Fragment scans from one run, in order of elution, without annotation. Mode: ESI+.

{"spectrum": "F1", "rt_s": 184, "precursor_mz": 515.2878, "mass": [416.220,389.190,256.164,247.131,211.145,199.144,197.131,172.155,171.151,148.062,147.078,136.079,129.104,86.102], "rel_int": [0.21,0.69,0.22,0.30,0.21,0.33,0.27,0.16,1.00,0.30,0.17,0.22,0.62,0.17]}

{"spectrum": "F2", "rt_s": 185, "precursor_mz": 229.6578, "mass": [214.130,197.100,184.100,183.149,183.093,168.074,167.077,158.097,155.079,142.068,138.049,136.100,129.106,120.081], "rel_int": [0.05,0.15,0.17,0.04,1.00,0.05,0.04,0.07,0.07,0.07,0.04,0.04,0.04,0.05]}

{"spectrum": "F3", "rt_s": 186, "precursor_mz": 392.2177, "mass": [322.184,209.104,185.166,183.152,183.115,167.084,159.079,143.120,141.104,136.077,129.105,120.083,110.076,86.101], "rel_int": [0.26,0.48,1.00,0.28,0.19,0.23,0.20,0.21,0.22,0.47,0.29,0.49,0.34,0.38]}

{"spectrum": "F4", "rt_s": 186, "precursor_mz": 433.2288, "mass": [237.133,211.143,201.124,187.147,187.108,186.123,173.131,143.122,136.078,132.105,129.105,120.087,110.075,86.101], "rel_int": [0.22,0.25,0.22,0.20,0.21,0.23,0.23,0.34,0.28,0.20,1.00,0.36,0.35,0.28]}

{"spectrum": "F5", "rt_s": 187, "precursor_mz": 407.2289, "mass": [230.140,197.131,173.131,144.061,141.102,136.078,132.108,129.105,120.083,115.091,110.074,103.057,86.102,84.086], "rel_int": [0.27,0.18,0.15,0.22,0.24,0.45,0.16,1.00,0.70,0.19,0.54,0.19,0.24,0.23]}

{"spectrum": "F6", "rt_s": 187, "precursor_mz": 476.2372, "mass": [433.193,405.201,296.134,262.140,235.111,225.098,216.098,209.103,169.098,147.115,141.104,129.106,120.084,110.075], "rel_int": [0.19,0.28,0.46,0.33,0.27,0.22,0.20,0.28,0.34,0.27,0.21,0.35,0.58,1.00]}

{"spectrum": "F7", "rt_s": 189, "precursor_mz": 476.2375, "mass": [433.193,405.199,336.169,262.141,235.108,216.101,185.168,147.116,143.120,136.078,130.088,129.106,120.086,110.076], "rel_int": [0.35,0.28,0.27,0.28,0.31,0.30,0.28,0.24,0.25,0.28,0.39,0.86,0.62,1.00]}

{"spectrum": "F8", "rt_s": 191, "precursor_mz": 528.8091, "mass": [243.133,229.149,228.134,215.141,211.108,203.102,201.125,200.140,197.129,187.106,136.077,129.105,117.105,86.100], "rel_int": [0.28,0.35,1.00,0.21,0.50,0.21,0.21,0.24,0.25,0.27,0.39,0.45,0.39,0.20]}

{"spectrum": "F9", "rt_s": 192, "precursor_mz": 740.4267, "mass": [740.426,652.373,651.378,553.306,552.317,431.226,424.254,356.187,342.175,310.212,243.108,197.129,169.135,129.104], "rel_int": [1.00,0.24,0.51,0.22,0.50,0.31,0.35,0.35,0.24,0.29,0.58,0.50,0.21,0.35]}

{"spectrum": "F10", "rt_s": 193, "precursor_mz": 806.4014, "mass": [806.399,458.246,457.237,440.210,439.228,437.199,412.216,351.171,350.169,344.152,256.166,228.132,202.083,169.099], "rel_int": [0.27,0.09,0.34,0.09,0.10,0.31,0.09,0.21,1.00,0.12,0.10,0.10,0.09,0.15]}

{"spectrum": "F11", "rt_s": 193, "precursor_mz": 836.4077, "mass": [836.410,819.395,624.227,551.237,488.245,487.248,469.234,437.202,374.163,351.170,350.169,286.173,213.159,169.097], "rel_int": [0.55,0.12,0.20,0.14,0.10,0.41,0.21,0.28,0.13,0.15,1.00,0.12,0.17,0.15]}

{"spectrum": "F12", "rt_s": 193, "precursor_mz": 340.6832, "mass": [294.179,244.130,226.122,207.066,173.128,170.064,159.091,130.110,130.066,129.107,120.085,113.074,110.073,84.085], "rel_int": [0.23,0.18,0.61,0.18,0.36,0.22,0.21,0.26,0.20,1.00,0.31,0.19,0.19,0.28]}

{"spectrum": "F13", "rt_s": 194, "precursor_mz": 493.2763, "mass": [493.278,464.250,266.088,265.085,251.071,229.201,214.195,155.120,136.080,129.103,120.085,119.051,110.076,98.101], "rel_int": [0.43,0.10,0.17,1.00,0.30,0.35,0.11,0.27,0.12,0.18,0.11,0.17,0.25,0.10]}

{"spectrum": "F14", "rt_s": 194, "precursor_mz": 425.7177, "mass": [255.145,242.154,215.139,201.123,187.147,183.150,181.096,173.130,169.100,156.078,136.077,129.106,120.085,110.076], "rel_int": [0.28,0.21,0.24,0.20,0.40,0.19,0.20,0.26,0.26,0.52,1.00,0.53,0.37,0.49]}

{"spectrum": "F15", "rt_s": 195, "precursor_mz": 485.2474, "mass": [376.189,356.191,298.176,280.165,243.109,223.105,201.122,185.093,173.128,136.077,129.105,120.084,110.075,86.101], "rel_int": [0.56,0.27,0.30,0.25,0.45,0.52,0.24,0.40,0.33,0.62,1.00,0.29,0.25,0.26]}

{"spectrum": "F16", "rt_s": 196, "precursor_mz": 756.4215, "mass": [756.426,625.326,515.278,497.267,388.226,387.221,384.185,370.208,353.179,329.182,257.124,244.130,242.150,185.093], "rel_int": [0.16,0.17,0.26,0.17,0.13,1.00,0.12,0.50,0.11,0.14,0.12,0.13,0.41,0.14]}

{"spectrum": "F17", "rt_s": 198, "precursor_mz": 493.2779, "mass": [493.278,464.257,322.143,266.091,265.085,251.070,229.203,214.193,155.120,129.106,120.083,120.060,119.054,110.076], "rel_int": [0.77,0.10,0.08,0.20,1.00,0.36,0.27,0.12,0.28,0.18,0.10,0.11,0.13,0.20]}

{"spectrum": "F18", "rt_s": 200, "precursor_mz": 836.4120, "mass": [836.414,656.332,655.340,638.326,637.332,584.300,567.275,535.253,513.264,422.209,421.207,416.212,240.132,169.099], "rel_int": [0.44,0.09,0.34,0.10,0.09,0.17,0.09,0.13,0.09,0.17,1.00,0.26,0.14,0.11]}

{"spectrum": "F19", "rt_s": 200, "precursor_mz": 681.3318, "mass": [585.250,414.229,370.209,344.181,313.187,300.192,279.098,244.127,240.133,216.133,211.144,136.079,129.105,86.102], "rel_int": [0.20,0.19,0.20,0.61,0.18,0.49,0.28,0.26,0.20,0.19,0.24,0.23,1.00,0.24]}

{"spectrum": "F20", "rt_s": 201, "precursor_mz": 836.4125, "mass": [836.405,655.344,638.314,584.312,567.266,535.256,422.211,421.208,416.207,354.176,315.166,284.159,240.133,189.096], "rel_int": [0.27,0.23,0.10,0.10,0.12,0.13,0.17,1.00,0.18,0.14,0.10,0.12,0.18,0.10]}

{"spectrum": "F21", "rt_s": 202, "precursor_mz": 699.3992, "mass": [358.215,357.211,312.229,258.104,226.121,213.160,201.128,185.168,185.129,136.079,129.104,101.075,84.087,84.049], "rel_int": [0.35,1.00,0.15,0.17,0.37,0.15,0.17,0.14,0.14,0.22,0.30,0.25,0.14,0.18]}

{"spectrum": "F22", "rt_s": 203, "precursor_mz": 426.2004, "mass": [329.151,217.134,201.102,182.080,159.095,136.079,130.053,129.106,121.087,120.085,112.093,110.076,86.100,84.086], "rel_int": [0.06,0.37,0.05,0.10,0.06,0.25,0.07,0.22,0.08,1.00,0.07,0.31,0.07,0.13]}

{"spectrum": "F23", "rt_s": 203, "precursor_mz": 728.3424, "mass": [728.352,452.179,451.179,395.163,394.158,279.168,271.111,270.111,242.151,226.119,213.127,213.088,155.082,136.076], "rel_int": [0.18,0.14,1.00,0.17,0.36,0.19,0.13,0.32,0.21,0.14,0.16,0.25,0.13,0.25]}

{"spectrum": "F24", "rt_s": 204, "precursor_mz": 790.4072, "mass": [790.409,609.337,538.301,521.267,467.261,422.209,421.206,370.206,354.177,283.137,240.132,228.134,169.100,129.105], "rel_int": [0.30,0.24,0.13,0.15,0.13,0.23,1.00,0.21,0.11,0.12,0.26,0.23,0.14,0.17]}

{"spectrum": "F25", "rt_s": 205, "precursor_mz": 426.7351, "mass": [247.144,219.151,217.136,213.160,201.090,185.165,156.079,147.077,136.079,130.052,129.105,120.084,110.075,86.101], "rel_int": [0.27,0.98,0.51,0.48,0.32,1.00,0.32,0.41,0.34,0.51,0.81,0.93,0.88,0.38]}

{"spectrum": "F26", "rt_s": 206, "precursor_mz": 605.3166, "mass": [605.320,423.234,320.159,314.207,296.195,261.127,255.144,215.137,214.161,213.160,187.148,185.166,156.079,110.075], "rel_int": [0.11,0.13,0.22,0.12,0.10,0.08,0.11,0.10,0.09,0.43,0.12,1.00,0.70,0.15]}

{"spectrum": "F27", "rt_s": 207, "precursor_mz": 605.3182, "mass": [423.232,391.197,320.158,314.205,245.130,244.128,217.117,215.138,213.160,187.144,185.166,156.078,129.105,110.075], "rel_int": [0.12,0.29,0.23,0.11,0.20,1.00,0.22,0.18,0.28,0.14,0.45,0.35,0.11,0.10]}

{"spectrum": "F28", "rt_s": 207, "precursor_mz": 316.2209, "mass": [195.080,188.072,170.059,159.094,147.064,146.062,145.086,144.084,142.069,132.083,130.070,118.070,86.101,84.079], "rel_int": [0.06,1.00,0.09,0.21,0.06,0.72,0.07,0.33,0.06,0.10,0.08,0.14,0.19,0.06]}

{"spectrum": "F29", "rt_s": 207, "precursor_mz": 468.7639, "mass": [235.118,213.160,209.098,201.125,187.113,185.167,159.093,156.079,136.079,132.105,129.105,120.084,110.076,86.102], "rel_int": [0.25,0.26,0.24,0.24,0.29,0.62,0.26,0.44,0.29,0.41,0.98,1.00,0.61,0.49]}

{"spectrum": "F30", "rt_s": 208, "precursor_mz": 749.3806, "mass": [749.382,584.301,522.255,483.254,436.226,435.222,417.213,357.176,315.165,297.153,270.144,267.131,256.131,169.097], "rel_int": [0.40,0.16,0.18,0.17,0.33,1.00,0.20,0.12,0.15,0.12,0.29,0.25,0.09,0.16]}

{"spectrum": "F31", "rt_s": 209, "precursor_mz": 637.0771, "mass": [389.131,300.189,240.104,239.101,214.161,213.161,201.122,186.168,185.166,159.093,136.078,129.106,86.102,84.085], "rel_int": [0.06,0.07,0.07,0.34,0.06,0.39,0.08,0.18,1.00,0.08,0.49,0.31,0.06,0.06]}

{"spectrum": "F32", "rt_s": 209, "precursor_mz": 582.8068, "mass": [533.290,433.191,314.207,296.135,215.137,213.160,201.125,187.145,186.170,185.166,147.115,129.105,110.076,86.102], "rel_int": [0.12,0.09,0.13,0.11,0.14,0.43,0.11,0.41,0.12,1.00,0.16,0.19,0.16,0.12]}

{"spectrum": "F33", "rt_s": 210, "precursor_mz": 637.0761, "mass": [637.080,509.216,300.190,247.108,239.102,213.159,201.123,186.168,185.165,159.094,136.078,129.105,102.060,86.102], "rel_int": [0.12,0.07,0.06,0.07,0.38,0.48,0.06,0.15,1.00,0.06,0.59,0.20,0.06,0.18]}

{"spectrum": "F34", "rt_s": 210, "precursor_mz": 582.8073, "mass": [533.292,469.258,433.190,314.210,215.140,213.161,201.124,187.146,186.168,185.165,169.097,129.106,110.075,86.102], "rel_int": [0.11,0.14,0.13,0.14,0.18,0.51,0.12,0.47,0.15,1.00,0.11,0.14,0.24,0.15]}

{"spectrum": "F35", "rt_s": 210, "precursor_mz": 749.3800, "mass": [749.388,522.252,483.252,436.228,435.223,417.208,381.250,350.171,300.194,282.183,270.145,267.132,228.134,169.096], "rel_int": [0.34,0.22,0.17,0.17,1.00,0.23,0.25,0.55,0.19,0.21,0.25,0.24,0.30,0.28]}

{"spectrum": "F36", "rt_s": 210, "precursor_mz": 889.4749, "mass": [889.478,800.449,744.409,743.401,630.327,598.357,471.298,470.296,421.208,420.183,339.202,324.227,292.130,211.143], "rel_int": [0.70,0.12,0.23,0.37,0.33,0.24,0.24,1.00,0.20,0.54,0.14,0.17,0.28,0.27]}

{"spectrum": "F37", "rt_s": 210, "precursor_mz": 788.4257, "mass": [788.428,713.392,614.336,548.291,547.289,529.275,427.233,419.228,370.204,344.198,259.173,245.129,242.151,226.123], "rel_int": [0.29,0.20,0.12,0.16,0.23,0.18,0.13,1.00,0.65,0.22,0.15,0.35,0.64,0.13]}

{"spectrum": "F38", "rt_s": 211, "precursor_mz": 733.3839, "mass": [733.384,730.453,568.308,406.217,405.212,357.215,354.179,329.180,283.141,240.133,226.118,212.104,169.099,129.105], "rel_int": [0.27,0.24,0.26,0.25,1.00,0.20,0.21,0.33,0.28,0.32,0.23,0.28,0.31,0.24]}

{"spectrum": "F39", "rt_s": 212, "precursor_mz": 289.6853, "mass": [269.159,251.149,223.154,211.147,209.140,202.086,183.152,178.133,160.078,156.078,111.079,110.075,86.103,82.060], "rel_int": [0.17,0.08,0.10,0.10,0.06,0.41,0.25,0.09,0.24,0.12,0.12,1.00,0.09,0.07]}

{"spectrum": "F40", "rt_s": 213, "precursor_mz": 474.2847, "mass": [465.281,310.209,255.145,242.150,225.121,214.154,211.143,183.151,156.079,136.076,131.120,129.106,110.075,86.102], "rel_int": [0.58,0.21,0.48,0.79,0.31,0.31,0.70,0.73,1.00,0.23,0.31,0.25,0.26,0.30]}

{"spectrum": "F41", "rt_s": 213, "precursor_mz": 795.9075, "mass": [795.898,687.337,681.839,373.178,357.211,340.183,334.173,330.162,231.161,230.159,229.154,187.104,136.076,129.106], "rel_int": [0.06,0.06,0.05,0.11,0.15,0.06,0.06,0.09,0.05,0.16,1.00,0.06,0.07,0.06]}

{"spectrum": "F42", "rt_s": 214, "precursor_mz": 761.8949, "mass": [761.900,759.425,680.867,647.355,646.351,633.320,478.242,477.231,471.252,319.156,315.164,287.171,258.151,157.098], "rel_int": [0.41,0.08,0.15,0.28,1.00,0.15,0.12,0.42,0.16,0.19,0.16,0.17,0.08,0.10]}

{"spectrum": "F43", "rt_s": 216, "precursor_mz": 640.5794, "mass": [323.160,263.139,253.119,244.131,242.148,213.160,201.124,186.170,185.166,159.098,136.078,129.106,102.061,86.101], "rel_int": [0.10,0.15,0.28,0.11,0.13,0.54,0.19,0.16,1.00,0.11,0.62,0.19,0.11,0.11]}

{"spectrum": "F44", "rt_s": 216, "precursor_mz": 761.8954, "mass": [646.348,477.231,473.264,472.256,471.254,469.311,454.229,452.288,355.267,341.144,340.162,315.168,246.144,226.119], "rel_int": [0.10,0.07,0.04,0.20,1.00,0.08,0.06,0.05,0.05,0.05,0.06,0.05,0.09,0.09]}

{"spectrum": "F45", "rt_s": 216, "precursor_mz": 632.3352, "mass": [632.335,630.312,518.266,490.267,405.174,389.216,376.187,361.225,354.174,334.137,242.150,227.103,215.141,129.106], "rel_int": [0.43,0.35,1.00,0.32,0.34,0.31,0.39,0.37,0.35,0.29,0.28,0.46,0.45,0.34]}

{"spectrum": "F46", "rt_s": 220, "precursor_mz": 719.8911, "mass": [719.893,562.302,354.179,334.178,317.193,316.186,262.118,243.137,226.120,201.124,166.089,136.078,120.085,101.076], "rel_int": [0.39,0.14,0.19,0.16,0.19,1.00,0.17,0.15,0.33,0.33,0.14,0.16,0.28,0.16]}

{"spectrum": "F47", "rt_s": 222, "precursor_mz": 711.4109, "mass": [708.339,610.358,561.822,448.762,415.238,414.238,380.177,347.142,325.192,301.196,300.194,242.151,211.148,183.155], "rel_int": [0.06,0.06,0.06,0.06,0.10,0.35,0.06,0.13,0.09,0.15,1.00,0.10,0.21,0.11]}

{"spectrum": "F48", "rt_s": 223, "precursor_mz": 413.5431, "mass": [400.197,303.145,237.126,235.117,207.126,199.107,175.107,171.115,136.078,130.091,129.106,120.085,110.076,84.087], "rel_int": [0.80,0.96,0.25,0.90,0.45,0.43,0.23,0.43,0.72,0.25,1.00,0.98,0.65,0.22]}

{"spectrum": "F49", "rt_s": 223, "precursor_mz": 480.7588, "mass": [370.212,350.169,269.159,257.123,245.129,242.151,240.096,217.133,211.146,170.094,131.122,120.084,110.074,86.104], "rel_int": [0.37,0.45,0.37,0.47,0.45,0.81,0.37,0.50,0.31,1.00,0.31,0.46,0.33,0.26]}

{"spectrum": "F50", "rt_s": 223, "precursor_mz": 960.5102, "mass": [957.484,612.346,611.350,594.320,584.352,583.359,499.269,498.264,463.252,370.204,354.183,350.169,257.123,120.083], "rel_int": [0.08,0.33,1.00,0.18,0.10,0.13,0.10,0.21,0.18,0.28,0.08,0.08,0.22,0.08]}

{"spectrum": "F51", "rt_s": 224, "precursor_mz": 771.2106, "mass": [735.196,705.180,651.176,615.142,463.122,379.084,369.113,367.080,301.069,229.154,208.069,207.066,185.167,175.040], "rel_int": [0.05,0.10,0.08,0.05,0.06,0.05,0.14,0.07,0.06,0.05,0.12,1.00,0.07,0.08]}

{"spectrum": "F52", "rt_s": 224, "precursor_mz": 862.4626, "mass": [862.462,697.382,596.343,523.255,522.249,521.226,436.222,435.222,428.245,357.174,313.222,270.144,267.132,242.149], "rel_int": [0.69,0.11,0.16,0.13,0.37,0.12,0.26,1.00,0.17,0.11,0.09,0.15,0.20,0.16]}

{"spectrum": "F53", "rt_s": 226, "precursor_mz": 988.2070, "mass": [988.208,986.531,552.366,551.367,543.296,457.278,456.283,341.186,310.208,246.151,211.144,204.092,147.082,84.051], "rel_int": [0.17,0.09,0.10,0.13,0.09,0.20,1.00,0.07,0.12,0.27,0.11,0.10,0.53,0.08]}

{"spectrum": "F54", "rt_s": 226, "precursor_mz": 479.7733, "mass": [403.149,331.131,331.072,246.119,246.060,228.106,228.048,213.159,201.125,185.167,179.048,147.079,130.052,120.084], "rel_int": [0.28,0.76,1.00,0.32,0.27,0.29,0.32,0.41,0.37,0.71,0.26,0.29,0.59,0.31]}

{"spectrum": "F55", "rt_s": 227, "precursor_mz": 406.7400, "mass": [385.211,384.198,274.132,270.181,237.131,235.118,219.147,201.124,157.102,136.080,132.103,120.084,110.076,86.102], "rel_int": [0.18,0.70,0.17,0.19,0.25,0.32,0.19,0.23,0.18,0.23,0.48,1.00,0.69,0.61]}

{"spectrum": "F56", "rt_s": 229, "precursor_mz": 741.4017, "mass": [582.293,551.365,457.270,456.277,310.207,282.214,246.143,242.145,211.141,201.123,183.150,148.082,147.077,130.051], "rel_int": [0.18,0.28,0.16,0.40,0.23,0.20,0.48,0.16,0.51,0.15,0.32,0.15,1.00,0.32]}

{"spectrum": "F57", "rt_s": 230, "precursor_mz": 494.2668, "mass": [483.287,465.279,370.204,359.164,353.182,261.119,257.123,244.092,240.096,239.114,217.135,147.077,130.054,120.083], "rel_int": [0.69,0.47,0.77,0.48,0.94,0.75,1.00,0.73,0.81,0.48,0.75,0.89,0.70,0.86]}

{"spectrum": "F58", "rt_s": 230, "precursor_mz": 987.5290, "mass": [987.517,970.484,551.361,506.230,505.233,492.244,483.302,457.278,456.279,372.199,359.172,310.221,246.146,147.079], "rel_int": [1.00,0.03,0.04,0.08,0.23,0.02,0.03,0.08,0.31,0.02,0.03,0.02,0.07,0.14]}

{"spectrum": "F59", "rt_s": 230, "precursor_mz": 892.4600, "mass": [746.403,695.318,694.325,533.242,532.242,531.252,386.194,385.186,284.143,256.142,248.124,199.146,159.086,136.080], "rel_int": [0.08,0.11,0.23,0.09,0.26,1.00,0.08,0.21,0.22,0.16,0.19,0.08,0.07,0.07]}

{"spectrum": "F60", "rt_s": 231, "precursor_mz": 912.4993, "mass": [909.456,704.319,704.214,703.341,648.331,478.214,354.179,352.153,351.177,350.175,328.219,316.084,230.153,229.153], "rel_int": [0.04,0.06,0.04,0.14,0.04,0.04,0.07,0.04,0.04,0.12,0.05,0.04,0.11,1.00]}

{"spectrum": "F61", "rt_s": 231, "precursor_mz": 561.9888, "mass": [465.284,379.205,302.147,255.146,242.149,225.124,214.156,211.145,156.079,131.121,129.105,120.085,110.074,86.102], "rel_int": [0.22,0.10,0.13,0.19,0.44,0.13,0.09,0.13,1.00,0.24,0.09,0.13,0.26,0.24]}

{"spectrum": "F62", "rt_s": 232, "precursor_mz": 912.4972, "mass": [910.437,850.422,705.357,704.354,703.346,667.184,351.175,350.168,230.159,229.155,203.099,201.127,162.058,101.074], "rel_int": [0.11,0.12,0.11,0.16,0.47,0.12,0.12,0.17,0.21,1.00,0.13,0.09,0.09,0.12]}

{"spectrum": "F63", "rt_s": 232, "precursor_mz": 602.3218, "mass": [490.260,489.268,393.224,392.219,378.186,377.178,280.126,245.127,229.127,217.133,211.145,185.166,183.148,86.101], "rel_int": [0.20,0.51,0.14,0.20,0.24,1.00,0.19,0.34,0.14,0.23,0.30,0.16,0.31,0.18]}

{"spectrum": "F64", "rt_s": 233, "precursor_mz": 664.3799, "mass": [526.322,498.321,488.278,414.237,413.232,385.249,300.153,242.148,227.177,200.186,199.180,187.073,147.116,136.075], "rel_int": [0.15,0.17,0.11,0.15,0.43,0.12,0.34,0.14,0.52,0.14,1.00,0.11,0.11,0.11]}

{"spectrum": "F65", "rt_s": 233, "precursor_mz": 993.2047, "mass": [993.216,991.538,989.553,989.521,551.367,470.300,457.294,456.278,310.208,260.161,246.144,211.147,161.092,147.079], "rel_int": [0.20,0.14,0.16,0.13,0.12,0.44,0.25,1.00,0.33,0.17,0.22,0.14,0.58,0.62]}

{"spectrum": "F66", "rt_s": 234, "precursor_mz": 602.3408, "mass": [490.277,489.272,392.219,377.182,280.131,245.128,233.128,217.134,216.100,211.142,199.182,183.148,136.076,129.106], "rel_int": [0.35,1.00,0.30,0.75,0.26,0.47,0.39,0.75,0.30,0.45,0.35,0.54,0.32,0.44]}

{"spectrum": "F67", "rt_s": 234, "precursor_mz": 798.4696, "mass": [798.471,667.377,650.353,596.335,579.308,483.254,466.230,414.279,413.274,386.200,368.192,282.178,211.143,183.150], "rel_int": [0.74,0.31,0.14,0.28,0.16,0.30,0.18,0.20,1.00,0.23,0.15,0.26,0.32,0.16]}

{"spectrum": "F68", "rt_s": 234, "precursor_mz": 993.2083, "mass": [993.214,990.534,989.540,551.352,471.295,470.292,457.286,456.279,260.160,247.139,246.146,161.093,147.078,144.070], "rel_int": [0.17,0.10,0.18,0.17,0.17,0.51,0.26,1.00,0.39,0.09,0.26,0.62,0.43,0.12]}

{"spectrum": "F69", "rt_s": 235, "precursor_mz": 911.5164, "mass": [911.523,684.382,683.372,527.324,526.319,386.198,358.208,354.169,352.094,316.080,298.176,273.126,229.155,226.119], "rel_int": [0.77,0.22,0.28,0.39,1.00,0.52,0.21,0.22,0.21,0.22,0.33,0.23,0.29,0.21]}

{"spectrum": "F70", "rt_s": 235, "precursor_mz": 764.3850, "mass": [764.392,567.262,566.261,506.242,505.240,404.199,403.195,385.181,306.141,284.138,261.121,256.139,199.145,136.077], "rel_int": [0.11,0.08,0.30,0.08,0.24,0.21,1.00,0.15,0.13,0.40,0.21,0.18,0.17,0.16]}

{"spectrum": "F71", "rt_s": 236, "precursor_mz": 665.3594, "mass": [591.310,498.265,479.231,478.227,460.215,381.176,332.157,245.128,242.150,237.134,235.110,234.108,217.132,147.079], "rel_int": [0.14,0.06,0.27,1.00,0.07,0.06,0.09,0.12,0.07,0.12,0.06,0.44,0.10,0.21]}

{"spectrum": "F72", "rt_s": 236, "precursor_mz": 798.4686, "mass": [798.471,667.377,650.346,596.336,483.255,466.222,465.242,414.274,413.272,386.198,368.186,283.184,282.182,211.147], "rel_int": [0.52,0.29,0.15,0.25,0.27,0.18,0.14,0.17,1.00,0.14,0.12,0.14,0.21,0.21]}

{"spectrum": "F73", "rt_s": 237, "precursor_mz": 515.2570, "mass": [401.202,400.197,303.142,235.117,230.150,207.113,199.106,171.114,159.081,131.085,129.105,121.088,120.084,110.075], "rel_int": [0.11,0.31,0.28,0.31,0.12,0.29,0.11,0.15,0.13,0.13,0.19,0.08,1.00,0.13]}

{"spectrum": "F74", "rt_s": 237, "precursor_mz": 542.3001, "mass": [507.267,490.243,489.257,462.247,395.186,394.182,377.156,279.169,251.150,186.085,167.092,166.088,120.084,86.101], "rel_int": [0.17,0.10,0.08,0.08,0.11,0.32,0.10,0.35,0.09,0.12,0.12,1.00,0.45,0.26]}

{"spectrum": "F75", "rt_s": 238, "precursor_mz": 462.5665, "mass": [400.198,303.146,253.129,245.127,235.119,230.151,171.114,136.079,130.088,129.104,121.087,120.084,110.076,86.102], "rel_int": [0.31,0.21,0.19,0.11,0.19,0.09,0.12,0.13,0.09,0.28,0.15,1.00,0.11,0.11]}

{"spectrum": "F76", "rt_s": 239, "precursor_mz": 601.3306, "mass": [479.232,478.227,381.176,377.176,370.208,332.161,245.128,242.152,235.114,234.108,229.156,217.133,217.081,147.079], "rel_int": [0.21,1.00,0.11,0.14,0.20,0.20,0.14,0.12,0.12,0.61,0.16,0.17,0.11,0.14]}

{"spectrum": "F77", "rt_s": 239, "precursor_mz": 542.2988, "mass": [507.261,490.246,394.184,332.127,279.169,229.150,228.135,167.089,166.088,157.134,121.088,120.084,110.074,86.102], "rel_int": [0.21,0.17,0.41,0.12,0.38,0.13,0.12,0.15,1.00,0.16,0.12,0.59,0.14,0.24]}

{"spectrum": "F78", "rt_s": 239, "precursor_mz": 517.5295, "mass": [400.195,303.145,237.133,235.118,207.114,186.127,171.114,170.061,166.063,159.091,131.084,129.105,120.084,110.075], "rel_int": [0.34,0.36,0.34,0.24,0.35,0.18,0.23,0.17,0.27,0.33,0.19,0.44,1.00,0.26]}

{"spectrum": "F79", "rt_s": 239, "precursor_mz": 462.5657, "mass": [401.187,400.193,303.142,207.124,201.129,200.107,183.151,177.034,171.109,136.077,129.105,120.084,110.076,86.101], "rel_int": [0.12,0.19,0.34,0.12,0.24,0.17,0.10,0.10,0.15,0.22,0.36,1.00,0.20,0.16]}

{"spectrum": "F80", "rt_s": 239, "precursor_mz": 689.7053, "mass": [689.704,505.238,488.274,478.228,376.186,350.210,344.162,238.136,237.134,201.122,166.062,159.094,129.106,120.083], "rel_int": [0.23,0.18,0.22,0.21,0.59,0.39,0.84,0.27,1.00,0.21,0.26,0.21,0.30,0.20]}

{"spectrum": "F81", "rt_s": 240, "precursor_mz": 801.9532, "mass": [801.955,696.378,695.874,684.348,683.353,640.340,639.836,639.336,595.318,340.157,326.243,213.159,203.104,185.167], "rel_int": [0.93,0.21,0.30,0.12,0.49,0.29,0.60,1.00,0.14,0.15,0.44,0.79,0.14,0.18]}

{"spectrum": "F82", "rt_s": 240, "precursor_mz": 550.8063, "mass": [506.246,505.240,488.210,483.291,370.207,359.171,355.230,353.177,261.118,245.129,244.094,242.149,147.078,130.052], "rel_int": [0.39,0.96,0.30,0.48,0.81,0.26,0.25,0.28,0.86,0.29,0.42,1.00,0.64,0.27]}

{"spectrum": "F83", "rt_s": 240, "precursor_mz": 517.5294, "mass": [488.280,400.195,350.214,303.143,237.133,235.116,207.116,186.125,166.061,159.093,131.084,129.105,120.083,110.074], "rel_int": [0.36,0.35,0.27,0.38,0.61,0.30,0.28,0.47,0.41,0.93,0.25,0.59,1.00,0.44]}

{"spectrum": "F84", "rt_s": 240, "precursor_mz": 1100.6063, "mass": [1100.610,618.328,597.386,596.374,568.384,507.236,506.241,505.239,483.283,372.181,354.175,243.150,242.162,226.119], "rel_int": [0.43,0.12,0.08,0.29,0.06,0.07,0.22,1.00,0.06,0.07,0.07,0.07,0.05,0.05]}

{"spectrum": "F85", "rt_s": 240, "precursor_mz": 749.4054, "mass": [740.413,739.408,626.325,573.307,458.244,457.250,370.209,300.189,257.124,242.152,211.143,188.111,187.108,147.077], "rel_int": [0.08,0.17,0.06,0.06,0.05,0.06,0.05,0.09,0.04,0.04,0.07,0.10,1.00,0.09]}

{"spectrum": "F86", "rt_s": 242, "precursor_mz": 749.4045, "mass": [739.407,574.295,498.273,457.247,370.216,364.197,300.187,245.133,228.126,226.119,189.113,188.111,187.110,147.080], "rel_int": [0.15,0.09,0.07,0.13,0.07,0.07,0.10,0.09,0.08,0.07,0.07,0.13,1.00,0.14]}

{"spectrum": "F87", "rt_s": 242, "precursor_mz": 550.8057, "mass": [526.322,505.236,483.289,457.239,316.190,298.173,242.148,230.159,229.154,185.130,185.095,120.085,110.074,86.100], "rel_int": [0.12,0.11,0.09,0.08,0.11,0.10,0.08,0.11,1.00,0.11,0.07,0.07,0.10,0.07]}

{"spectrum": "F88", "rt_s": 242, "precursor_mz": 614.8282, "mass": [458.307,344.140,245.124,245.075,227.169,217.084,215.137,213.162,213.123,212.145,200.141,199.144,129.106,110.075], "rel_int": [0.20,0.17,0.14,1.00,0.14,0.57,0.14,0.16,0.14,0.14,0.12,0.13,0.23,0.16]}

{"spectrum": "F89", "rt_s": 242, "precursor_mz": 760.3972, "mass": [758.481,739.412,669.305,668.304,651.283,573.287,503.215,498.258,375.159,294.143,243.106,226.117,187.110,147.080], "rel_int": [0.13,0.31,0.57,1.00,0.15,0.11,0.17,0.12,0.15,0.22,0.18,0.15,0.25,0.13]}

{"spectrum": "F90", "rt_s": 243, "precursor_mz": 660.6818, "mass": [425.714,355.157,339.198,312.227,302.156,263.137,235.145,214.161,213.161,212.103,199.147,185.166,101.074,86.102], "rel_int": [0.16,0.24,0.14,0.54,0.17,0.20,0.20,0.15,1.00,0.23,0.17,0.58,0.18,0.20]}

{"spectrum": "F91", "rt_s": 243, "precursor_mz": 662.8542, "mass": [325.184,313.222,312.228,302.151,263.141,226.116,213.160,185.166,161.095,147.078,136.079,129.104,120.085,86.103], "rel_int": [0.14,0.12,0.79,0.21,0.13,0.29,1.00,0.51,0.13,0.18,0.31,0.13,0.11,0.21]}

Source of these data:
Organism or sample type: Mus musculus
Acquired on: maXis 4G
Sample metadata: treatment: PLT bile acid gavage; extract: methanol-water (7:3); material: stomach
Study: Bile acids gavage experiment
